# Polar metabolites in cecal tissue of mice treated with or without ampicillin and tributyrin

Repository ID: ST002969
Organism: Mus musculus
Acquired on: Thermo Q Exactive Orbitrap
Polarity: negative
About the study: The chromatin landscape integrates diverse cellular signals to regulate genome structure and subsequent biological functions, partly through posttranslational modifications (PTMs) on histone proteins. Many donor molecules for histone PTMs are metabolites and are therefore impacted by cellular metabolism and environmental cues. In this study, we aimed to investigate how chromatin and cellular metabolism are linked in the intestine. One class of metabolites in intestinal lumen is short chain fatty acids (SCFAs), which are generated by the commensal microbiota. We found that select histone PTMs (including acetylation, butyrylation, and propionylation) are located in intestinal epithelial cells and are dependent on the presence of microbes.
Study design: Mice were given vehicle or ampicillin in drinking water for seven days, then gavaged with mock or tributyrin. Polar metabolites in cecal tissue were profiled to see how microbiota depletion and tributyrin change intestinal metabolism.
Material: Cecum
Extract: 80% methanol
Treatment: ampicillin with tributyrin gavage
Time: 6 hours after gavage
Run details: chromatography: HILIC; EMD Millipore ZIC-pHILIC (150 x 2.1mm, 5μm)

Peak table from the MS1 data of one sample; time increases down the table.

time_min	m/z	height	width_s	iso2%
7.85	164.058	8.3e4	15	-
7.85	299.047	7.4e4	19	-
7.85	596.277	1.1e5	34	-
7.85	615.220	4.8e4	19	9
7.88	142.051	8.9e4	21	-
7.89	464.171	1.7e5	13	4
7.91	60.977	1.8e5	36	-
7.91	131.036	1.5e5	12	-
7.91	186.078	1.0e5	12	-
7.91	174.077	9.6e4	23	-
7.91	144.057	6.4e4	10	-
7.91	172.063	6.3e4	12	-
7.91	175.063	6.3e4	10	-
7.91	116.025	6.1e4	10	-
7.91	198.078	5.6e4	10	-
7.94	159.068	1.1e5	12	-
7.94	108.020	1.1e5	12	-
7.94	296.617	9.0e4	17	-
7.94	355.045	7.4e4	13	-
7.94	173.083	6.9e4	8	-
7.94	162.067	4.9e4	10	-
7.95	451.091	4.8e4	87	-
7.98	61.009	1.6e5	8	-
7.98	192.034	4.3e4	19	-
7.98	100.041	4.2e4	84	-
8.01	170.021	2.2e5	98	-
8.01	75.009	1.9e5	35	-
8.01	133.014	5.0e4	59	-
8.01	112.017	4.7e4	12	-
8.01	567.278	9.6e4	19	5
8.01	535.183	5.9e4	19	-
8.04	251.079	4.4e5	17	-
8.04	327.024	2.8e5	21	30
8.04	279.039	1.9e5	17	43
8.04	59.025	1.0e5	19	-
8.04	200.057	9.6e4	15	-
8.04	170.997	8.4e4	61	-
8.04	311.050	6.1e4	19	-
8.05	487.132	4.2e5	13	-
8.05	494.122	1.9e5	15	-
8.05	481.195	1.6e5	21	-
8.05	509.114	6.2e4	13	-
8.05	525.088	4.3e4	15	12
8.07	306.058	1.6e5	19	-
8.07	61.009	1.4e5	8	-
8.07	103.015	7.0e4	21	-
8.08	443.076	4.7e5	23	-
8.08	454.151	1.3e5	17	6
8.10	72.992	1.3e5	10	-
8.10	110.025	8.1e4	29	-
8.10	103.004	6.7e4	19	-
8.10	200.002	6.0e4	19	-
8.10	112.017	4.2e4	10	-
8.11	581.184	2.1e5	15	6
8.11	442.079	1.3e5	23	-
8.11	443.156	9.5e4	15	6
8.14	245.078	8.7e4	13	-
8.14	172.098	4.4e4	40	-
8.14	676.338	3.9e5	27	9
8.14	589.170	5.5e4	19	-
8.14	475.089	4.5e4	23	-
8.17	337.114	4.2e5	19	-
8.17	162.023	1.8e5	23	-
8.20	213.976	3.1e5	25	-
8.21	483.105	5.1e4	17	-
8.23	163.018	1.4e5	25	-
8.23	345.228	1.0e5	27	-
8.23	114.936	8.5e4	15	-
8.23	220.028	7.7e4	17	-
8.23	379.101	7.0e4	13	-
8.27	61.008	1.5e5	8	-
8.27	164.002	4.8e4	19	-
8.30	60.978	1.1e5	13	-
8.30	186.078	9.4e4	17	-
8.30	173.083	7.5e4	31	-
8.30	203.019	6.3e4	23	-
8.30	185.012	6.2e4	21	-
8.30	166.062	4.2e4	11	-
8.33	136.028	1.7e5	17	-
8.33	204.067	1.2e5	19	-
8.33	217.119	1.1e5	21	-
8.33	214.478	7.0e4	23	-
8.34	447.094	1.8e5	17	4
8.34	778.375	9.2e4	21	10
8.36	66.010	1.8e5	21	-
8.36	157.013	7.4e4	23	-
8.36	309.026	6.5e4	13	-
8.36	150.031	4.5e4	17	-
8.37	592.226	2.3e5	17	7
8.39	92.026	3.1e5	35	-
8.39	295.609	1.8e5	17	-
8.39	293.052	1.7e5	15	-
8.39	294.993	1.7e5	35	-
8.39	131.037	1.5e5	13	-
8.39	148.052	1.4e5	23	-
8.39	171.068	1.3e5	35	-
8.39	122.036	1.3e5	11	-
8.39	159.068	1.3e5	15	-
8.39	114.020	9.0e4	54	-
8.39	96.057	7.1e4	19	-
